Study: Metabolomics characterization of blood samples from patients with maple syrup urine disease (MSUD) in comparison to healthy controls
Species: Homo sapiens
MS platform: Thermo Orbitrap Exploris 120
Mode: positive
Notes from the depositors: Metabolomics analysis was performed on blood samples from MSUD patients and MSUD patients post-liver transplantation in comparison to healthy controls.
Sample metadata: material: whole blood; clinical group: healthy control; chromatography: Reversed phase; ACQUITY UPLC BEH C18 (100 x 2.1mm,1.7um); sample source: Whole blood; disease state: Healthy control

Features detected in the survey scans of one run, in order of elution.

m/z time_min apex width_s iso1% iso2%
112.520 3.87 2.1e5 2 - -
660.134 3.87 1.7e5 4 - -
343.450 3.87 1.2e5 21 - -
301.474 3.87 8.7e5 18 - -
953.080 3.87 2.2e5 4 - -
659.517 3.87 1.7e5 6 - -
857.571 3.87 7.2e5 13 - -
321.987 3.87 6.7e5 14 - -
779.884 3.87 5.7e5 4 - -
769.243 3.87 1.2e5 7 - -
488.999 3.88 1.7e5 29 - -
659.825 3.88 5.9e5 8 - -
952.188 3.88 1.6e5 3 - -
302.020 3.89 2.5e5 18 - -
257.443 3.89 2.1e5 15 - -
136.062 3.89 1.5e5 35 - -
606.920 3.89 7.2e5 37 - -
175.511 3.90 1.1e5 15 - -
112.520 3.92 1.9e5 2 - -
199.988 3.92 6.7e5 28 - -
367.991 3.92 5.0e5 26 - -
145.035 3.93 1.7e5 45 - -
607.924 3.93 1.2e5 21 - -
186.956 3.93 6.0e5 16 - -
237.432 3.93 1.2e5 25 - -
99.014 3.93 1.1e5 2 - -
245.935 3.94 1.4e5 14 - -
178.009 3.94 1.3e5 21 - -
112.519 3.96 1.2e5 3 - -
99.014 3.97 1.2e5 2 - -
202.078 3.98 1.6e6 4 - -
171.993 4.00 4.6e5 40 - -
99.014 4.00 1.2e5 4 - -
355.011 4.01 1.1e5 33 - -
99.014 4.03 1.1e5 4 - -
186.956 4.04 6.5e5 30 - -
261.491 4.04 2.5e5 21 - -
638.100 4.11 1.1e5 30 - -
99.014 4.14 1.0e5 3 - -
99.512 4.14 1.5e6 4 - -
81.521 4.18 1.4e6 5 - -
289.966 4.20 1.7e5 51 - -
102.034 4.22 1.4e6 12 - -
83.038 4.27 1.4e5 6 - -
202.078 4.30 1.5e6 2 - -
98.512 4.30 1.4e6 26 - -
81.521 4.34 1.2e6 2 - -
202.078 4.34 1.5e6 7 - -
82.537 4.42 1.4e6 1 - -
79.018 4.43 1.3e6 17 - -
83.038 4.45 1.3e5 9 - -
81.521 4.48 1.0e6 3 - -
202.078 4.49 1.5e6 4 - -
79.018 4.49 1.4e6 3 - -
202.078 4.51 1.5e6 4 - -
79.018 4.51 1.5e6 1 - -
79.018 4.55 1.5e6 2 - -
79.018 4.57 1.5e6 2 - -
99.512 4.63 1.6e6 5 - -
202.078 4.63 1.5e6 10 - -
186.956 4.63 6.4e5 12 - -
99.512 4.72 1.5e6 3 - -
202.078 4.73 1.5e6 1 - -
98.512 4.74 8.2e5 1 - -
186.956 4.74 6.4e5 1 - -
99.512 4.76 1.4e6 1 - -
83.038 4.77 1.2e5 14 - -
202.078 4.78 1.5e6 4 - -
99.512 4.78 1.4e6 8 - -
87.081 4.79 5.6e5 19 - -
100.511 4.81 5.3e5 1 - -
202.078 4.85 1.5e6 6 - -
98.512 4.85 7.4e5 4 - -
70.013 4.89 8.5e5 39 - -
98.512 4.92 6.3e5 4 - -
202.078 4.94 1.5e6 4 - -
202.078 4.97 1.4e6 1 - -
